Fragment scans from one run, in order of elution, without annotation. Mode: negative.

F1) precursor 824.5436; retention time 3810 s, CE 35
765.4830 | 100; 779.5925 | 20; 802.8135 | 8; 587.3350 | 6;
803.5932 | 5; 783.4472 | 3; 727.0956 | 3; 781.0721 | 3;
443.3070 | 3; 807.3217 | 2; 640.9730 | 2

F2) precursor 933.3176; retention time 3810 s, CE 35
757.3595 | 100; 799.1590 | 25; 499.1412 | 19; 889.2672 | 19;
415.2466 | 14; 355.1770 | 10; 389.1796 | 8; 383.2272 | 5;
397.1119 | 5; 295.1374 | 5; 915.4503 | 4; 888.6050 | 4;
336.8293 | 4; 343.2173 | 4; 485.2623 | 3; 315.2135 | 3;
577.2590 | 3; 265.1444 | 3; 891.5360 | 3; 751.3848 | 2;
831.1186 | 2; 636.3174 | 2; 426.9931 | 2; 417.3373 | 2;
487.0275 | 2; 505.5127 | 2

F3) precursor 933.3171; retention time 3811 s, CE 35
757.2115 | 100; 415.1760 | 13; 889.4907 | 13; 739.1910 | 13;
383.1666 | 12; 499.1566 | 10; 799.2340 | 10; 397.2053 | 9;
355.0826 | 7; 400.2984 | 6; 623.3087 | 4; 345.6673 | 4;
294.8427 | 3; 485.3174 | 3; 427.3625 | 3; 587.1660 | 3;
407.2393 | 3; 713.3101 | 3; 497.5182 | 3; 896.3707 | 2;
565.3530 | 2; 796.3950 | 2

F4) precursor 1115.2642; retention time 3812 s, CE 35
1027.0485 | 100; 1070.9625 | 68; 984.9794 | 33; 810.4490 | 21;
1097.1584 | 21; 766.3635 | 18; 1096.0989 | 17; 841.4205 | 17;
968.3765 | 15; 1079.1620 | 14; 1082.5690 | 10; 1021.0857 | 10;
842.4290 | 9; 1099.2622 | 8; 1017.2034 | 8; 1078.5122 | 7;
1052.6548 | 7; 889.0624 | 6; 719.1647 | 5; 924.3636 | 4;
949.4773 | 4; 840.8010 | 4; 1071.6056 | 4; 798.4741 | 3;
597.5256 | 3; 1029.2233 | 3; 872.4094 | 3; 694.9995 | 2

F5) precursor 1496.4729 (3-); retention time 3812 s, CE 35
1475.1876 | 100; 1477.7986 | 52; 1016.6083 | 30; 1912.2609 | 26;
1468.2456 | 13; 1169.6371 | 12; 1447.4076 | 10; 1438.4519 | 9

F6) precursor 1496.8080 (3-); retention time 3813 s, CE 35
1023.4039 | 100; 1400.0094 | 85; 1122.3508 | 52; 774.2257 | 49;
1463.8973 | 44; 1458.0531 | 19; 1361.8927 | 17

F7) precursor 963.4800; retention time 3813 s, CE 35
876.5355 | 100; 919.4169 | 27; 875.8890 | 27; 945.5212 | 25;
318.2126 | 21; 336.3088 | 18; 572.3558 | 11; 587.0940 | 11;
858.3054 | 10; 685.2525 | 10; 554.3859 | 9; 605.2341 | 9;
361.2436 | 8; 902.4278 | 8; 277.2241 | 5; 703.2224 | 4;
598.4077 | 4; 392.1924 | 4; 459.7516 | 4; 842.5466 | 4;
607.1119 | 3; 833.1828 | 3; 874.5294 | 3; 405.4016 | 3;
536.2299 | 2; 713.3220 | 2

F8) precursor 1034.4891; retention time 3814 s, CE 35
308.0541 | 100; 1016.2429 | 69; 972.2709 | 62; 1017.2145 | 52;
973.4432 | 34; 998.3340 | 29; 999.2660 | 26; 905.4183 | 15;
309.2318 | 11; 980.3223 | 10; 376.1219 | 9; 906.4929 | 6;
954.2960 | 6; 306.2012 | 5; 699.5188 | 5; 761.2718 | 5;
869.2505 | 5; 290.1331 | 4; 639.1003 | 4; 762.2985 | 4;
844.5278 | 4; 955.3741 | 4; 725.4883 | 3; 700.6201 | 3;
1017.8704 | 2; 960.0603 | 2; 743.4046 | 2

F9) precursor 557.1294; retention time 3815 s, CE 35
513.1680 | 100; 534.9891 | 2; 511.1833 | 2

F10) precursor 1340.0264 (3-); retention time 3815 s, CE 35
1320.6311 | 100; 1315.2029 | 95; 1301.5493 | 92; 1321.6775 | 69;
1322.7192 | 49; 1702.7317 | 49; 1281.9103 | 43; 1311.7092 | 36;
1324.9694 | 31; 888.0360 | 23; 1326.3396 | 23; 1028.5250 | 22;
1271.2950 | 22; 1313.6404 | 21; 1329.2762 | 18; 1297.4690 | 18;
1316.0510 | 18; 1694.9136 | 17; 1305.8950 | 17; 573.1969 | 16;
1176.4575 | 15; 894.1566 | 14; 523.2015 | 14; 1296.4106 | 7

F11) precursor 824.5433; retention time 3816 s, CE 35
765.5502 | 100; 587.2413 | 17; 764.7262 | 15; 779.6639 | 5;
781.2910 | 5; 783.3620 | 2

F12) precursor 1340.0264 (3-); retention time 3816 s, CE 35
1314.8818 | 100; 1306.5477 | 92; 1320.7817 | 77; 1312.0526 | 62;
1320.0470 | 57; 1316.6908 | 40; 1301.9617 | 38; 1150.1831 | 31;
1326.3123 | 24; 411.2197 | 19; 1235.1620 | 19; 1161.4568 | 18;
789.1239 | 18; 1036.2260 | 18; 1187.8975 | 17; 1139.2688 | 17;
556.1189 | 17; 1302.6207 | 16; 1231.7135 | 14; 1687.3083 | 10;
1762.7692 | 8; 1969.9138 | 7; 1123.7170 | 7; 1323.0697 | 7

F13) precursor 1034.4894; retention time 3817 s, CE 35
308.1317 | 100; 1016.2875 | 68; 1017.4651 | 67; 972.4078 | 57;
999.3340 | 35; 998.3008 | 32; 973.5238 | 31; 955.1914 | 15;
906.4066 | 15; 905.3235 | 13; 309.1374 | 12; 869.1506 | 8;
954.3037 | 8; 981.4553 | 7; 289.9755 | 7; 980.5067 | 7;
376.1500 | 6; 700.3056 | 5; 859.4603 | 5; 699.4044 | 5;
306.1926 | 4; 718.0309 | 3; 762.2531 | 3; 990.2107 | 2;
639.1698 | 2; 904.0226 | 2; 1001.4747 | 2

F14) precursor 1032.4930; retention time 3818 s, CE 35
306.1068 | 100; 1014.3921 | 91; 970.4376 | 67; 996.3901 | 33;
903.3595 | 26; 952.2964 | 14; 373.9650 | 14; 978.3943 | 11;
988.2385 | 8; 715.3732 | 6; 697.4063 | 6; 348.2308 | 5;
759.3944 | 5; 841.3220 | 4; 885.0795 | 4; 735.1547 | 3;
288.1277 | 3; 639.0431 | 3; 741.4854 | 3; 871.5720 | 3;
701.9755 | 2; 723.3816 | 2

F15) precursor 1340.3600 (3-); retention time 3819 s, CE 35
1320.2944 | 100; 1316.0811 | 49; 1306.3578 | 32; 1314.7219 | 20;
1294.9968 | 18; 1319.3306 | 18; 1301.2440 | 16; 1741.8053 | 15;
1083.3192 | 12; 1326.1871 | 10; 1292.2314 | 10; 1211.6626 | 10;
1119.0154 | 9; 1318.0632 | 9; 1702.3892 | 9; 1207.4921 | 8;
1181.7899 | 6; 1091.3671 | 6; 901.3855 | 6; 1316.7954 | 5;
1342.0994 | 5; 1278.6072 | 4; 1397.3409 | 4

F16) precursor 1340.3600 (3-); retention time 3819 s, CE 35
1320.6091 | 100; 1316.1741 | 72; 1135.1189 | 22; 1315.1418 | 19;
1295.2279 | 17; 1702.7567 | 17; 952.6630 | 13; 1302.6707 | 12;
1724.7927 | 11; 1751.5284 | 9; 1733.0331 | 8; 1680.3442 | 7;
1312.3090 | 6; 1225.6199 | 6; 1297.8015 | 6; 1587.3950 | 5;
1212.8540 | 5; 1326.4717 | 4; 1695.2003 | 4; 1709.2568 | 3;
1279.3528 | 3

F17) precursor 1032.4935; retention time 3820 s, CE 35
306.1642 | 100; 1014.3707 | 75; 970.4846 | 59; 996.3762 | 36;
978.1477 | 15; 952.3834 | 14; 903.1926 | 13; 374.4159 | 8;
638.9790 | 6; 759.1053 | 6; 978.7480 | 6; 946.2184 | 5;
723.1104 | 5; 944.6249 | 4; 969.7899 | 4; 903.8273 | 3;
288.1810 | 3; 987.5533 | 3; 957.1521 | 3; 908.4177 | 3;
934.6279 | 2; 689.2828 | 2

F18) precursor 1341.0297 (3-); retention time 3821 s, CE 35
1320.0063 | 100; 1315.6432 | 100; 1325.7462 | 68; 1300.9115 | 35;
1316.2651 | 35; 1301.6982 | 23; 1223.3721 | 17; 1311.1707 | 15;
1305.6702 | 12; 1291.7397 | 12; 644.1942 | 11; 1224.4052 | 10;
1251.8826 | 9; 1326.6011 | 8; 1322.3218 | 6; 1199.8684 | 6;
620.1127 | 6; 1892.5656 | 5; 1054.7020 | 5; 1313.1040 | 5;
1188.6892 | 5; 1161.5433 | 5; 1308.6726 | 4; 1278.7722 | 4;
1295.9316 | 3; 1302.6101 | 3; 1965.8688 | 3; 537.2935 | 2

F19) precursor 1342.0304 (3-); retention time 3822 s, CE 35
1316.7596 | 100; 1320.5366 | 92; 1321.2922 | 62; 1182.2850 | 41;
1306.7672 | 31; 1294.4160 | 30; 1314.6843 | 24; 522.0914 | 17;
1043.3049 | 15; 1703.5050 | 13; 1222.3419 | 11; 1162.7456 | 10;
1309.3298 | 10; 1753.7274 | 8; 1323.9500 | 8; 1165.3096 | 7;
1296.2933 | 6; 1267.1177 | 6; 803.2133 | 5; 919.4375 | 5;
1299.2729 | 5; 1265.4310 | 4; 1765.5857 | 3; 1213.6488 | 3

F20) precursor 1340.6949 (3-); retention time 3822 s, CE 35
1315.4197 | 100; 1312.6724 | 26; 1325.3418 | 22; 1305.1183 | 17;
1318.7389 | 16; 1255.7532 | 15; 1300.5237 | 14; 1190.1132 | 13;
1310.7524 | 12; 1290.6250 | 11; 1295.0261 | 9; 1320.7844 | 8;
1730.5585 | 8; 1316.5568 | 8; 1677.7396 | 6; 587.1724 | 5;
1252.1080 | 5; 1752.2377 | 5; 709.3625 | 4; 1302.4548 | 3;
1654.3539 | 2; 1921.3254 | 2; 775.5770 | 2

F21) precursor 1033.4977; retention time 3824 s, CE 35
1015.3782 | 100; 997.4177 | 86; 971.3990 | 85; 306.0788 | 57;
374.0887 | 33; 904.4454 | 33; 307.0271 | 20; 953.2377 | 18;
970.2467 | 11; 349.2287 | 7; 979.4451 | 7; 759.6891 | 6;
958.3386 | 5; 842.3289 | 5; 868.6403 | 4; 850.8022 | 4;
724.8778 | 4; 953.8433 | 3; 945.9961 | 3; 825.0867 | 3;
760.5925 | 3; 986.6528 | 3; 947.3080 | 3

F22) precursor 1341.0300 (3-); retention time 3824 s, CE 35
1320.2822 | 100; 1315.5114 | 86; 1305.7124 | 27; 1311.3881 | 18;
1316.2269 | 12; 1283.6715 | 12; 1764.0658 | 11; 1303.7131 | 11;
1325.8984 | 11; 1309.7919 | 11; 1709.6466 | 11; 1301.1632 | 10;
1478.0583 | 9; 1421.8098 | 8; 1318.0736 | 8; 1702.2882 | 8;
1367.6455 | 6; 1224.2119 | 6; 1270.0388 | 6; 840.3713 | 4;
1321.2699 | 4; 1279.3121 | 4; 1032.3359 | 4; 1000.2030 | 4;
1252.0621 | 3; 1721.9310 | 3; 831.1683 | 2; 1314.0637 | 2

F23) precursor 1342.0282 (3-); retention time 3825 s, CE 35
1320.5453 | 100; 1321.4363 | 43; 1301.9817 | 43; 1316.5969 | 27;
1306.7935 | 26; 1327.0254 | 21; 1315.7876 | 18; 1702.7719 | 14;
1285.9910 | 10; 1299.5248 | 10; 1703.5245 | 9; 1226.2378 | 7;
1208.0747 | 7; 1291.6497 | 4; 1016.2600 | 4; 1957.6150 | 4;
1138.3689 | 3; 1167.6959 | 3; 1732.1355 | 2; 589.4681 | 2;
1312.0659 | 2; 1282.3191 | 2; 1297.8162 | 2; 523.2374 | 2;
1372.6158 | 2

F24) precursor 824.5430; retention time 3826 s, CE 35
764.4141 | 100; 279.1583 | 2

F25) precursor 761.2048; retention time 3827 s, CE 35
615.2180 | 100; 571.2178 | 81; 573.2114 | 76; 427.2347 | 46;
617.1107 | 34; 717.2330 | 34; 655.2390 | 21; 469.2007 | 21;
509.1782 | 17; 409.3044 | 17; 658.8964 | 10; 699.0783 | 10;
453.0325 | 10; 570.4977 | 9; 714.5480 | 9; 451.1395 | 8;
585.4988 | 8; 743.3314 | 7; 716.6068 | 7; 269.2109 | 5;
587.3021 | 4; 715.5112 | 4; 307.1404 | 4; 471.2437 | 3;
491.4620 | 3; 349.1548 | 3; 700.9228 | 2; 535.2267 | 2

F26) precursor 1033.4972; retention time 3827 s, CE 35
306.1367 | 100; 971.4689 | 69; 1015.3014 | 52; 307.1446 | 52;
997.4296 | 44; 884.2128 | 26; 989.6105 | 23; 703.6041 | 17;
1014.6517 | 16; 606.7551 | 11; 916.5918 | 11; 786.9023 | 11;
373.9604 | 9; 836.7808 | 9; 697.9256 | 8; 814.6100 | 8;
979.1194 | 8; 724.4930 | 7; 870.3029 | 7; 1015.9106 | 7;
947.4917 | 7; 953.6432 | 6; 904.4794 | 6; 792.9309 | 6;
727.5148 | 5; 288.1101 | 5; 915.1161 | 5; 1001.2451 | 5

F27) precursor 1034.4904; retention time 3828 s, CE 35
1018.4312 | 100; 1000.4697 | 64; 308.1673 | 63; 974.2808 | 58;
710.2031 | 32; 956.2638 | 25; 309.1873 | 25; 907.4281 | 24;
916.5880 | 24; 587.1181 | 19; 474.2080 | 17; 960.1804 | 16;
993.3542 | 13; 906.5012 | 12; 981.7153 | 10; 700.1058 | 9;
377.0749 | 9; 521.5466 | 7; 701.6193 | 7; 840.4095 | 6;
1019.2986 | 6; 698.9828 | 4

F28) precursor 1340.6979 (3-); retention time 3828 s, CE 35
1315.4677 | 100; 1319.7842 | 43; 1318.6445 | 36; 1310.7499 | 26;
1305.6718 | 19; 1325.6389 | 15; 1290.2595 | 14; 1312.8982 | 13;
1317.1458 | 10; 1864.4294 | 10; 1314.1846 | 10; 1291.1698 | 9;
1303.7163 | 9; 1029.3539 | 9; 1286.0464 | 9; 1293.8760 | 7;
1300.2073 | 6; 1295.9410 | 5; 1582.1176 | 4; 1586.2018 | 4;
994.0518 | 4; 1322.5002 | 3; 1294.6609 | 3; 1164.8088 | 3;
1131.2671 | 3; 1297.6156 | 3; 1739.5883 | 2

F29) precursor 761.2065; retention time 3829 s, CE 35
615.2098 | 100; 573.2191 | 73; 571.1792 | 57; 427.2049 | 51;
617.1403 | 31; 717.1921 | 29; 509.2855 | 21; 655.2078 | 19;
409.1275 | 15; 469.2219 | 10; 699.1321 | 8; 658.9575 | 6;
453.3193 | 6; 714.5516 | 5; 451.1698 | 5; 471.1786 | 5;
616.5176 | 3; 585.3454 | 3; 495.2958 | 3; 535.3467 | 3;
742.9299 | 3; 597.0014 | 2

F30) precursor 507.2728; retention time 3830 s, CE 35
279.2909 | 100; 415.1511 | 5; 152.9449 | 3; 227.0635 | 2

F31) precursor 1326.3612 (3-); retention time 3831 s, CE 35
1301.0485 | 100; 1296.3041 | 28; 1290.9866 | 23; 1310.6974 | 15;
1305.7372 | 13; 1286.1736 | 12; 1294.8306 | 7; 1304.7123 | 7;
1311.5813 | 5; 1276.7795 | 3; 1286.9098 | 3

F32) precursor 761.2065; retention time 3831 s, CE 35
616.1927 | 100; 574.2912 | 75; 427.1685 | 40; 428.2517 | 40;
571.4579 | 39; 572.3216 | 38; 615.1515 | 38; 618.2125 | 33;
718.2472 | 23; 573.1200 | 23; 656.1810 | 22; 470.2750 | 19;
617.1631 | 17; 717.4645 | 15; 410.2491 | 13; 716.3513 | 11;
510.1771 | 8; 700.3134 | 7; 454.0936 | 6; 492.1858 | 6;
451.1936 | 5; 409.1307 | 5; 509.1143 | 5; 425.1552 | 4;
699.6080 | 4; 452.0599 | 4; 469.3276 | 4; 666.8807 | 3

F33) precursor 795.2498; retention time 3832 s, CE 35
751.2597 | 100; 750.5262 | 6; 748.5772 | 6; 731.0554 | 6;
749.5687 | 4; 777.3287 | 2; 563.3358 | 2; 759.2696 | 2

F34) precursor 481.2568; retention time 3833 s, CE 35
245.0774 | 100; 253.2760 | 16; 153.0082 | 14; 227.1662 | 4

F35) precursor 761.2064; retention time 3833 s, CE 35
574.1725 | 100; 616.1424 | 98; 572.1135 | 86; 615.3719 | 68;
571.1303 | 55; 428.1816 | 54; 618.1606 | 45; 656.2957 | 42;
718.0991 | 40; 427.2369 | 38; 573.1839 | 37; 617.1502 | 22;
470.4969 | 18; 509.3837 | 14; 410.1354 | 12; 454.3488 | 11;
409.2825 | 10; 660.1180 | 9; 716.8727 | 9; 495.3192 | 7;
743.4843 | 7; 452.2192 | 6; 510.3728 | 6; 450.9268 | 6;
700.0703 | 5; 655.0969 | 4; 290.1166 | 4; 307.1032 | 4

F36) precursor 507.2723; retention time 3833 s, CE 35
279.2221 | 100; 415.2552 | 3; 461.2759 | 2; 227.1664 | 2

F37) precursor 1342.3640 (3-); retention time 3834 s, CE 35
1317.2681 | 100; 1303.0372 | 47; 1312.3274 | 47; 1321.1951 | 34;
1225.2657 | 18; 1051.8258 | 16; 1778.7780 | 15; 1313.2268 | 14;
1319.9717 | 10; 1306.3243 | 8; 1319.1588 | 7; 1297.2137 | 6;
1272.9821 | 6; 1326.9500 | 6; 1148.5389 | 6; 984.7646 | 5;
1195.8325 | 5

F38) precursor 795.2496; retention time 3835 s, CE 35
751.2741 | 100; 731.0510 | 5; 563.3566 | 4; 587.1000 | 4;
777.4130 | 3; 748.6622 | 2

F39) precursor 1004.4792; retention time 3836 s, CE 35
308.1479 | 100; 986.2528 | 30; 587.6344 | 9; 942.3040 | 9;
960.0492 | 8; 927.1007 | 7; 290.2596 | 5; 416.3315 | 5;
985.3478 | 4; 974.0142 | 4; 846.3501 | 4; 748.6352 | 4;
942.9275 | 3; 855.4691 | 3; 849.4137 | 3; 546.3135 | 3

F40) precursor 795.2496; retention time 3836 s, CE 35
752.4741 | 100; 751.8220 | 35; 774.3801 | 8; 740.8605 | 8;
620.9362 | 7; 759.2313 | 6; 606.2900 | 5; 777.5267 | 4;
732.8240 | 4; 778.4095 | 4; 660.4431 | 4; 465.4583 | 3;
767.4969 | 3; 766.2611 | 3; 749.4020 | 3; 563.2628 | 3;
706.1189 | 3; 463.1992 | 3; 371.3005 | 3; 680.3608 | 3;
564.1038 | 3; 614.7419 | 2; 421.4064 | 2; 709.0106 | 2;
251.2727 | 2; 750.0126 | 2; 764.4625 | 2; 758.2591 | 2

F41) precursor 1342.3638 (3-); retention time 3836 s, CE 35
1314.8105 | 100; 1317.2991 | 79; 1306.2076 | 79; 1307.1194 | 74;
1301.1992 | 69; 1321.0195 | 69; 1319.6055 | 67; 1515.5654 | 63;
1303.0549 | 51; 1288.0166 | 48; 1318.6846 | 42; 1317.9249 | 39;
1312.6086 | 36; 1324.3479 | 33; 996.2307 | 30; 940.0626 | 23;
1994.8422 | 18; 1054.8445 | 14; 1893.3240 | 14; 896.2815 | 14;
972.2234 | 14; 1289.1188 | 14; 1761.2462 | 12; 1815.4984 | 12;
929.3779 | 8; 1026.2250 | 8; 1378.6023 | 6

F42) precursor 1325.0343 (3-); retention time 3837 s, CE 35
1301.1694 | 100; 1291.1382 | 25; 1296.3384 | 25; 1286.3745 | 18;
1310.7955 | 17; 1305.1357 | 13; 1305.9391 | 9; 1276.4419 | 7;
1294.9740 | 5; 1300.2982 | 4; 1297.1682 | 2; 1290.2280 | 2

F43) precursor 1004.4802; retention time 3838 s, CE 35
308.2027 | 100; 986.2732 | 12; 942.4679 | 10; 306.0358 | 10;
307.1874 | 5; 960.2190 | 3; 985.2922 | 2

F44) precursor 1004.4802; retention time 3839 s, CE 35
308.0989 | 100; 987.3115 | 28; 309.1853 | 25; 943.4734 | 20;
986.0300 | 12; 307.0674 | 10; 955.3636 | 9; 889.3795 | 7;
917.6423 | 6; 929.2476 | 6; 961.2722 | 6; 995.8818 | 5;
960.0983 | 5; 879.3099 | 4; 785.4167 | 4; 958.7126 | 3;
729.1489 | 3; 841.1520 | 3; 969.3899 | 3; 794.6299 | 3;
942.5045 | 2; 745.2913 | 2; 306.0668 | 2

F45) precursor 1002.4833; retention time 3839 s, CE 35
306.1572 | 100; 984.0812 | 20; 940.4270 | 9; 288.0941 | 3;
956.6990 | 3; 915.3541 | 2; 772.4741 | 2; 587.9270 | 2;
955.4368 | 2

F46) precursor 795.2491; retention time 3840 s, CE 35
752.2073 | 100; 773.9662 | 5; 588.3842 | 4; 564.2637 | 4;
732.0438 | 4; 756.1935 | 2; 603.3976 | 2; 581.0934 | 2;
766.2631 | 2

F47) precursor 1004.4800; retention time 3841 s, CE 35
308.0961 | 100; 987.2573 | 19; 309.1646 | 19; 943.6539 | 7;
986.2932 | 6; 917.2974 | 3

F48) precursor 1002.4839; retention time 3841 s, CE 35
306.0755 | 100; 984.2119 | 34; 940.4849 | 9; 958.1609 | 6;
881.4584 | 5; 897.4805 | 4; 945.5380 | 2

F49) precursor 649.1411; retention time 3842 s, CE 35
605.1710 | 100; 630.3456 | 6; 631.4017 | 4; 603.1880 | 4;
617.1534 | 2

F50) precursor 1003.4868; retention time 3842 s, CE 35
306.0373 | 100; 985.5188 | 36; 307.0123 | 28; 940.8944 | 13;
980.7919 | 5; 545.2257 | 5; 916.5537 | 5; 987.9635 | 4;
298.9703 | 4; 821.3077 | 4; 882.4698 | 3; 931.2317 | 3;
941.5597 | 3; 288.2600 | 2

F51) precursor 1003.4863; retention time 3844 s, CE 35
306.0685 | 100; 985.4176 | 20; 307.1099 | 18; 941.5081 | 17;
984.5518 | 14; 928.3853 | 6; 917.3154 | 5; 907.6008 | 5;
967.1033 | 5; 965.5117 | 5; 915.0128 | 4; 926.9988 | 3;
873.1346 | 2; 825.2528 | 2; 795.4292 | 2

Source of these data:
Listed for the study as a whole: Petroselinum crispum, blank sample
Instrument: LTQ-FT (Thermo Fisher Scientific)
Run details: cultivar: Paramount; organism: Petroselinum crispum; treatment: greenhouse grown, 34S labeled
Project: LC-MS analysis of parsley
